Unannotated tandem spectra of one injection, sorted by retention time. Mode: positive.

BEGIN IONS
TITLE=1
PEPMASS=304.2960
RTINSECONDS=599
91.0452 368
92.0442 35
201.9987 44
202.1559 29
206.1821 33
212.2328 227
239.1613 32
244.0774 51
244.8360 36
302.3013 209
304.2952 999
END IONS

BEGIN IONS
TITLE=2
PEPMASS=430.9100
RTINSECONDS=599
90.9681 422
158.9549 311
162.9955 62
184.8853 51
200.9543 51
226.9028 38
226.9464 999
256.0489 40
259.9528 53
292.9670 36
341.1750 70
352.0863 53
428.3058 49
429.3043 104
END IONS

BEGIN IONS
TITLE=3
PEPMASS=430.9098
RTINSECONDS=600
82.9371 33
90.9689 596
158.9561 260
184.8867 95
226.9475 999
227.9511 61
252.8584 34
261.0425 36
261.1049 42
294.9338 31
372.0974 37
390.1552 45
428.1557 36
429.2956 33
END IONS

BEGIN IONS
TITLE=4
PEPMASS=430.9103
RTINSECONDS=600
90.9687 484
108.9791 21
158.9591 430
162.9882 30
184.8793 32
226.9486 999
252.8703 32
429.2734 23
END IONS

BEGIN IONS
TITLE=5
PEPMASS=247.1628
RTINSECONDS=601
124.0809 999
125.0771 36
148.0827 61
165.1077 23
189.1077 70
190.1488 25
206.1389 111
207.1406 20
216.1140 20
247.1620 182
END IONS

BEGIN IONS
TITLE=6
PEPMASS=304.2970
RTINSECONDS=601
90.9690 37
91.0224 26
91.0461 281
147.0663 23
169.9766 34
212.2316 139
213.2431 47
237.9749 24
302.2986 40
304.2961 999
END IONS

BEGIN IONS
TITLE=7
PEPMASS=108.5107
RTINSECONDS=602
77.9895 121
82.9872 32
85.0006 33
85.9998 163
86.9962 999
87.9969 201
95.0042 49
95.9419 43
96.0017 907
97.0021 224
101.0014 44
105.0074 114
106.0077 276
107.0012 27
END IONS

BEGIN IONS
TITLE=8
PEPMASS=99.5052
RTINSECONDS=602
77.9905 31
86.9965 210
87.9962 349
88.0658 23
88.9939 71
92.9380 21
96.0011 244
97.0024 999
97.9984 72
END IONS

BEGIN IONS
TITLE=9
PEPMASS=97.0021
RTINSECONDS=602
77.9907 236
85.9989 276
86.9961 999
97.0014 138
END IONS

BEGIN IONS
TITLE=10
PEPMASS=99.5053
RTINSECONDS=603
74.9287 33
77.9906 57
78.9899 24
86.9964 228
87.0508 22
87.9965 281
90.9395 76
96.0015 410
97.0021 999
97.9996 226
END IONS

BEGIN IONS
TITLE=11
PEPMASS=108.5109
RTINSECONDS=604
77.9912 70
85.9980 103
86.9965 999
87.9970 30
95.0047 75
96.0019 962
97.0018 32
98.0064 32
99.0029 26
99.9396 20
105.0074 105
106.0080 41
END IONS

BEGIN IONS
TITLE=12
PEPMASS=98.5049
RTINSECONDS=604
75.9327 20
78.9917 49
83.9933 27
86.0000 60
86.0573 35
86.9965 999
87.0573 32
87.9957 203
88.9929 41
90.9386 91
95.0049 59
96.0014 666
97.0023 388
END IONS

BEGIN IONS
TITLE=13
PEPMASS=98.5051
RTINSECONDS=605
77.9910 27
85.9972 25
86.9967 854
87.9974 86
90.9403 24
95.0046 83
96.0019 999
97.0026 240
END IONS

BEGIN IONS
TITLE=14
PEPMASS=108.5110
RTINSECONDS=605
77.9919 25
85.9984 53
86.9963 900
95.0046 86
96.0022 999
97.0018 21
99.0059 21
99.9420 36
105.0079 115
END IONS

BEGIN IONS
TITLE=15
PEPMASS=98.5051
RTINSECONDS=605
77.9905 54
85.9989 60
86.9967 921
87.9962 79
90.9407 29
95.0052 35
96.0021 999
97.0032 171
END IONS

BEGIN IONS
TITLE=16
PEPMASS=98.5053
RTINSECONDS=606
77.9905 48
85.9985 54
86.9967 801
90.9398 46
95.0040 34
96.0023 999
97.0028 58
END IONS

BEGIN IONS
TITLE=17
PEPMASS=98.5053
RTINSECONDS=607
77.9903 67
85.9986 37
86.9966 999
87.9971 30
90.9407 69
95.0046 64
96.0026 987
97.0031 77
END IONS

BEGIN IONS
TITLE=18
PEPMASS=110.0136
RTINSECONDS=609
77.9911 71
85.9993 44
86.9968 999
87.9972 30
95.0045 25
96.0025 732
97.0035 49
99.0061 73
99.9400 35
105.0086 99
106.0090 21
110.0136 21
END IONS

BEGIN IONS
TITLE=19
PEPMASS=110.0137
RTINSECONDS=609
77.9908 63
85.9999 24
86.9967 999
87.9971 36
95.0044 45
96.0023 859
97.0027 29
99.0062 94
99.9406 28
105.0085 90
106.0082 33
110.0138 27
END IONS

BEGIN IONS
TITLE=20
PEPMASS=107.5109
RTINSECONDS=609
76.9921 78
85.9998 999
86.9959 480
88.9272 91
89.9334 66
90.9406 47
93.0141 66
95.0046 401
97.0040 78
103.9322 59
104.0093 154
END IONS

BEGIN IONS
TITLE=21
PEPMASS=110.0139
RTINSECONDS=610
77.9911 56
85.9993 58
86.9969 999
95.0049 32
96.0023 832
97.0023 41
99.0067 74
105.0084 91
110.0141 25
END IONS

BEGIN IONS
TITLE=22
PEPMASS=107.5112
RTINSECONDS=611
77.9840 85
85.9977 467
86.9950 371
87.9971 82
88.9459 72
90.8969 118
90.9353 82
93.0137 217
94.0059 99
95.0040 999
96.0030 628
97.0055 112
97.9935 76
104.0098 230
END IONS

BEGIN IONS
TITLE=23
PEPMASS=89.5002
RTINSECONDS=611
76.9922 28
77.9944 26
85.9984 78
86.9968 999
87.1131 24
END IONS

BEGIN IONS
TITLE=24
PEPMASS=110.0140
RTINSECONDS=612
77.9904 72
85.9987 38
86.9969 999
87.9975 32
95.0038 56
96.0025 848
97.0032 27
99.0062 84
105.0082 116
110.0137 22
END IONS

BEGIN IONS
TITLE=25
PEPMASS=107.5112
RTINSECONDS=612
76.9882 64
85.9988 999
86.9965 372
88.9235 168
88.9451 100
89.0022 55
89.9326 49
93.0127 126
95.0046 463
96.0011 317
97.9457 62
END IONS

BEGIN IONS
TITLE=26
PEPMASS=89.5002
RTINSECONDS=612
77.9901 55
85.9976 46
86.9968 999
END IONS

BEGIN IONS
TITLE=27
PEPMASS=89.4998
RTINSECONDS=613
77.9905 53
85.9980 61
86.9971 999
END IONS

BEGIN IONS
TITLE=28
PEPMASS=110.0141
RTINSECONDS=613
77.9915 52
85.9992 40
86.9970 999
87.9988 23
95.0040 50
96.0029 811
97.0028 29
98.0095 23
99.0068 79
105.0087 75
106.0085 38
110.0133 22
END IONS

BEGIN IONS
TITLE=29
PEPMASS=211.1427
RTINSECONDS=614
84.9512 60
86.0894 140
91.0481 47
98.0520 51
110.0579 59
138.1186 78
140.1426 68
143.9889 57
144.9902 62
168.0395 84
188.0224 60
201.0057 49
208.7696 74
211.1405 999
END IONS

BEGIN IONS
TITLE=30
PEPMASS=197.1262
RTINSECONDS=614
93.0369 91
98.0539 86
100.0683 108
110.0724 103
112.9854 70
116.9675 93
124.1105 121
125.9595 121
141.1342 267
142.1157 81
145.9266 81
149.9540 108
172.9767 126
197.1264 999
END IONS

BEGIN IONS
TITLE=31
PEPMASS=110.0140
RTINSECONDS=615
77.9912 85
82.9886 23
85.9986 80
86.9969 999
90.9405 21
95.0048 33
96.0026 907
97.0036 48
98.0060 36
99.0063 92
105.0081 133
106.0082 27
110.0138 47
END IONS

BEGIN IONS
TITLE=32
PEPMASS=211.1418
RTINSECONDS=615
82.0441 46
86.0891 59
102.9631 46
114.0853 118
120.9766 41
127.0864 39
138.1190 48
149.9371 63
154.0709 186
156.1362 43
162.0100 113
165.9512 66
188.0534 61
211.1407 999
END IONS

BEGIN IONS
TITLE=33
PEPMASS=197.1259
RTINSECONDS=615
81.0404 78
83.9169 56
96.9329 56
104.0657 72
110.0599 136
140.9467 76
141.9375 59
143.9668 63
154.0712 76
169.1285 80
172.9752 85
174.9592 59
186.9702 52
197.1263 999
END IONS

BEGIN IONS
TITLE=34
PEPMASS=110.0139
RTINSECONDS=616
77.9908 95
85.9995 33
86.9969 999
95.0056 42
96.0024 828
97.0009 24
98.0090 30
99.0065 69
99.9403 20
105.0084 116
106.0097 31
END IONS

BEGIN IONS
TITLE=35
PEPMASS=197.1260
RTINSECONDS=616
110.0545 106
110.0660 125
113.0632 54
117.9491 54
119.9431 83
140.9518 110
144.0385 52
154.9620 83
167.0759 52
170.1285 54
170.9885 77
172.9786 106
181.1051 81
197.1262 999
END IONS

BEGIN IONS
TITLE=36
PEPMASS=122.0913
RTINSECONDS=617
89.9287 40
99.9426 198
100.9363 42
105.0628 999
113.9534 34
114.9680 36
117.9491 61
END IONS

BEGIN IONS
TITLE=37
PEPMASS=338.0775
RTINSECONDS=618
81.0302 137
90.9429 156
117.0515 128
147.9448 170
184.1057 211
191.0333 142
210.9778 137
253.0700 160
266.1562 147
271.0724 270
273.0283 133
280.8894 170
313.1030 284
315.0647 999
END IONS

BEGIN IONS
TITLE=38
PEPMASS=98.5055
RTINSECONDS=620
85.9993 127
86.9960 999
87.9971 54
90.9451 69
95.0040 40
96.0021 906
END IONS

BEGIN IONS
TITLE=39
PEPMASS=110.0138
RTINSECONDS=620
76.9942 32
77.9913 59
82.9880 25
85.9993 57
86.9971 999
95.0060 23
96.0024 960
97.0033 64
99.0060 82
105.0087 137
110.0144 39
END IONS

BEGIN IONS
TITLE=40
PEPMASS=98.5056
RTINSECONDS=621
77.9901 113
82.0615 64
85.0004 62
86.0012 125
86.9966 999
87.0416 22
87.9971 50
90.9391 58
92.9392 32
95.0054 66
96.0026 760
END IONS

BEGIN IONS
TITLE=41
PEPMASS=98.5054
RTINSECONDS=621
77.9895 63
85.9961 39
86.9970 733
87.9965 23
90.9433 55
96.0026 999
96.1104 29
97.0035 107
END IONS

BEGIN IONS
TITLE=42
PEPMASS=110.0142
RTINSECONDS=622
77.9918 109
81.0270 20
85.9992 46
86.9971 999
87.9975 34
95.0062 59
96.0029 959
97.0057 65
99.0060 82
105.0084 82
106.0115 26
110.0140 24
END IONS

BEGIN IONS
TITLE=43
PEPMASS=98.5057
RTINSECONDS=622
77.9910 180
86.0032 122
86.9336 41
86.9978 999
87.0213 73
90.9415 177
96.0038 887
97.0008 158
END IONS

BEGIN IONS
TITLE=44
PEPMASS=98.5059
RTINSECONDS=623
81.9307 93
85.9988 130
86.9967 999
87.1104 104
90.9404 201
96.0020 973
END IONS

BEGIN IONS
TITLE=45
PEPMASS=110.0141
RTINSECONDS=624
77.9919 105
85.9990 64
86.9972 999
95.0050 57
96.0029 796
97.0005 64
98.0086 66
99.0070 131
105.0094 159
106.0089 38
110.0154 73
END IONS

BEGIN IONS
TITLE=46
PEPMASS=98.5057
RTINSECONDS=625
86.9973 999
90.9401 190
95.9088 58
95.9774 68
96.0030 345
END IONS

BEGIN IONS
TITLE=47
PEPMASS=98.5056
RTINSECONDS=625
86.9963 999
96.0023 379
97.0014 63
END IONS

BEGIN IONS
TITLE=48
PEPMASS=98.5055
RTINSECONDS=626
76.9906 68
77.9921 89
86.9983 335
96.0030 999
END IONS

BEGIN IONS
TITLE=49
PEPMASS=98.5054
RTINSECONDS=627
77.9905 208
79.0114 132
86.0017 66
86.9983 999
87.0176 125
90.9416 101
96.0019 700
END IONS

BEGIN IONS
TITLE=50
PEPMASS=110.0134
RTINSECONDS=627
77.9884 111
86.9970 999
95.0030 24
96.0022 921
97.0025 73
99.0083 33
99.9428 37
105.0088 113
106.9589 23
108.0126 22
END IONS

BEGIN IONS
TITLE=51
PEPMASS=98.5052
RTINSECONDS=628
86.9974 999
88.9393 89
89.9557 44
96.0037 649
END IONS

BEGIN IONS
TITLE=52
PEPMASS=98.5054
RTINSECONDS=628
85.9985 47
86.9967 999
88.9385 41
95.0027 50
96.0012 884
END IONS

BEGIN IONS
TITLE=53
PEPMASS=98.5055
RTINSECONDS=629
86.9953 608
87.9965 128
95.0037 149
96.0030 999
END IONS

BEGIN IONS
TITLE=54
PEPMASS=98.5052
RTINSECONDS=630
74.9198 43
76.9918 32
86.9966 999
88.9465 64
90.9372 27
95.0024 32
96.0019 320
END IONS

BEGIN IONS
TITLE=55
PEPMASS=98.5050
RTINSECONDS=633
77.9920 107
86.0013 96
86.9969 999
90.9380 111
95.0016 137
96.0028 677
END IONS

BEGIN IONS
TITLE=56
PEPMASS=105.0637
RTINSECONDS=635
79.0467 171
86.0186 125
105.0629 999
END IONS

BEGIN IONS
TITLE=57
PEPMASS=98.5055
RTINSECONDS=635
76.9934 111
86.9964 999
90.9393 52
95.0042 92
96.0027 662
97.0033 78
END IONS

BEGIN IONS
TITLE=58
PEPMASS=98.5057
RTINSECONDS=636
86.9959 664
87.9954 131
90.9403 92
95.0051 141
96.0020 999
97.0046 121
END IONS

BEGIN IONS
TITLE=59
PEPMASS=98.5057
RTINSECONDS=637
79.0120 70
86.9975 391
96.0030 999
END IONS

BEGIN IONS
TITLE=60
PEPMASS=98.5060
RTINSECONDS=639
86.0002 134
86.9967 999
96.0032 491
96.9931 147
97.0058 126
END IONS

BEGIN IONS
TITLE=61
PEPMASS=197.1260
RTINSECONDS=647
78.9886 55
86.0551 51
98.0528 109
100.0706 62
109.0563 53
124.1109 65
135.0847 62
154.0732 69
158.0174 58
161.9416 60
169.1305 118
180.0807 62
192.9593 55
197.1254 999
END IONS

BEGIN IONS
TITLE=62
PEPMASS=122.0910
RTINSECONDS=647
79.0464 105
95.0447 86
105.0624 999
106.0677 162
122.0907 208
END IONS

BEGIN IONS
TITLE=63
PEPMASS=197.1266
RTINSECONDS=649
85.0779 54
100.0723 29
105.0270 43
121.0701 30
122.9415 26
124.1074 197
125.0644 37
154.0721 51
169.1161 50
172.9706 50
173.0969 40
175.9510 42
193.1483 22
197.1255 999
END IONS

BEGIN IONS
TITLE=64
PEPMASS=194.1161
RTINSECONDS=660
74.9198 76
89.0540 101
110.0666 127
111.0385 54
122.0516 43
135.0418 65
141.9614 47
151.0867 134
162.9651 94
164.9796 109
165.0048 76
167.1189 72
188.9227 166
194.1151 999
END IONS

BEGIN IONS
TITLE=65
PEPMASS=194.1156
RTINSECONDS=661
109.9453 108
110.0455 91
114.9467 101
115.9981 84
125.0195 71
133.9210 71
135.0479 155
135.9414 108
154.0691 71
164.9428 77
166.0121 98
176.0974 84
183.0599 135
194.1135 999
END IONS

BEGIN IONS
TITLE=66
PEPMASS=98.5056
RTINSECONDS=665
77.9937 128
82.9893 93
86.9963 999
95.0021 99
96.0020 625
END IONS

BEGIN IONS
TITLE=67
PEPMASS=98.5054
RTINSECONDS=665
86.0004 215
86.9971 999
87.0863 75
89.9364 91
96.0031 259
END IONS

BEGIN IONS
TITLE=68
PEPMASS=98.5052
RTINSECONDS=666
80.0123 124
82.9149 153
85.9985 272
86.9967 772
90.9416 84
96.0021 999
END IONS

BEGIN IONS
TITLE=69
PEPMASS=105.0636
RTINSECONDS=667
79.0473 109
83.0090 112
105.0635 999
END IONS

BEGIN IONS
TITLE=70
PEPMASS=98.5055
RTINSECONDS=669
86.9992 539
87.1686 89
87.4991 145
95.5028 42
96.0033 999
96.5044 241
98.5066 691
END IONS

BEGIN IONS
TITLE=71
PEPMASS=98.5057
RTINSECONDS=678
77.9949 97
86.0008 84
86.9990 780
90.9387 76
94.9993 74
96.0025 999
96.9874 42
97.0030 76
END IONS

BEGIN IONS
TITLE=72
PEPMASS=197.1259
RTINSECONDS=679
97.0691 39
98.0541 109
112.9847 39
127.0811 74
135.1017 35
137.0769 39
141.1335 47
154.0699 198
154.1405 45
157.9565 45
169.1327 58
174.9704 52
184.0014 52
197.1262 999
END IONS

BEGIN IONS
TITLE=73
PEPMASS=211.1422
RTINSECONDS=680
86.0887 207
98.0515 31
100.9864 30
109.0578 25
127.0827 37
133.0974 34
139.1292 23
153.0644 29
165.9787 35
177.0525 39
183.1494 35
189.0824 37
193.1239 30
211.1414 999
END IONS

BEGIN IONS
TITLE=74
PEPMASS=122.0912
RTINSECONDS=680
79.0444 114
80.9211 69
98.9867 50
103.0512 76
105.0378 71
105.0635 999
106.0656 74
113.9594 45
122.0906 513
END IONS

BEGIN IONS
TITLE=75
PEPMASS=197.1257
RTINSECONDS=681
98.0548 69
100.0640 53
124.1182 89
126.0784 66
141.1346 57
144.9369 48
153.1382 80
153.9388 41
154.0702 57
169.1286 149
197.1261 999
END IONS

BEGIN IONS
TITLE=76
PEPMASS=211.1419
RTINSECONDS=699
84.0363 38
86.0878 163
87.0916 35
98.0515 70
107.0746 44
131.9253 36
138.1207 38
155.1569 52
156.1569 43
161.9789 34
164.1203 38
166.1416 35
183.1479 155
211.1416 999
END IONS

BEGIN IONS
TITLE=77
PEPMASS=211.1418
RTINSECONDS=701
86.0876 170
114.0864 36
122.0849 25
123.1090 26
138.1251 33
154.0681 45
165.1020 42
166.1165 49
183.1312 31
183.1416 41
211.1423 999
END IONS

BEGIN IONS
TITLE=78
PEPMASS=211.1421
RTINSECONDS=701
86.0895 66
111.0354 44
138.1170 80
154.0653 88
171.1085 44
183.1528 139
192.1026 106
211.1406 999
END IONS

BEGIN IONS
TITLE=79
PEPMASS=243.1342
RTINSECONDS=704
91.0517 74
98.0544 107
112.0287 101
120.0753 258
133.9687 84
151.0484 74
177.9554 57
181.0942 70
193.1890 67
201.1088 107
203.0755 101
225.1471 74
226.1847 77
243.1323 999
END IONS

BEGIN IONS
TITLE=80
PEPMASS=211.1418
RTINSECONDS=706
86.0896 339
98.0594 81
99.0589 46
124.1143 85
140.1157 78
155.1470 120
169.0645 60
211.1434 999
END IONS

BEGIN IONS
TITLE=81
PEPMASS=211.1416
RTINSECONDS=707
86.0884 410
98.0533 90
107.0737 61
109.0952 32
114.0835 23
136.0707 50
153.0626 53
154.0724 105
155.0767 53
168.1246 63
183.1609 27
184.1504 74
185.8415 29
211.1396 999
END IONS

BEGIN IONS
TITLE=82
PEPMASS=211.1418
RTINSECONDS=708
86.0955 114
95.0746 133
127.0832 65
138.1248 118
145.0750 93
145.9554 71
154.0670 226
155.0664 80
183.1481 114
211.1402 999
END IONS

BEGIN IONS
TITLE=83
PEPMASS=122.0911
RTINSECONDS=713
103.0476 36
105.0629 999
106.0678 38
106.8947 24
122.0889 197
END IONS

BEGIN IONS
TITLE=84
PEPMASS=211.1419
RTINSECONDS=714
86.0887 115
98.0517 54
151.0369 72
154.0694 142
183.1332 87
195.0761 54
211.1428 999
END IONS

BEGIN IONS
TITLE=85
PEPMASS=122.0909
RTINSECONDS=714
105.0635 999
106.0737 87
122.0896 516
END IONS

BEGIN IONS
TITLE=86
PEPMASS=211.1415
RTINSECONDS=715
98.0557 157
114.0903 82
138.1198 55
154.0703 68
164.0642 41
172.8629 51
211.1414 999
END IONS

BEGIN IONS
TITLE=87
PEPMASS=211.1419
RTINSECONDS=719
79.0459 68
86.0887 143
98.0502 55
114.0827 99
123.1055 58
137.0669 109
138.1259 61
155.1546 65
183.1424 82
211.1432 999
END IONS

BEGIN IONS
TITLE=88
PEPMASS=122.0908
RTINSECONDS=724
79.0431 52
99.9441 84
105.0630 999
107.0492 80
122.0905 520
END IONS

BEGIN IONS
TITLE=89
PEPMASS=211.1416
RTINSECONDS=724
86.0882 283
155.0686 80
164.0673 66
171.9336 66
211.1409 999
END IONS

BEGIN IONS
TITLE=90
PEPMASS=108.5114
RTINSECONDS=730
86.9968 999
88.0014 62
90.8964 45
95.0047 147
96.0018 750
97.0037 347
98.0086 96
99.9413 40
105.0056 49
106.0092 202
END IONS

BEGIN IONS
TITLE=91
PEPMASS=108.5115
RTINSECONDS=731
77.9917 64
78.9917 45
86.0007 53
86.8717 31
86.9980 741
87.1073 33
87.9975 40
90.8964 31
90.9418 28
95.0021 109
96.0024 999
97.0032 143
98.0119 45
105.0099 136
END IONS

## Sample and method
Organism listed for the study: Homo sapiens
Instrument: maXis
Preparation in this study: Culture supernatant cleaned by Oasis HLB SPE (wash 5% methanol, elute 100% methanol); reverse phase C18 LC-MS, positive ESI, maXis Impact HD.
Medium: tryptic soy broth
Setting: aerobic
Strain: Staphylococcus epidermidis NIHLM023
Extract: SPE, 100% methanol elution
Method: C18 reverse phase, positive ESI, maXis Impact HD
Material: culture supernatant
Study: HMP cultures full set
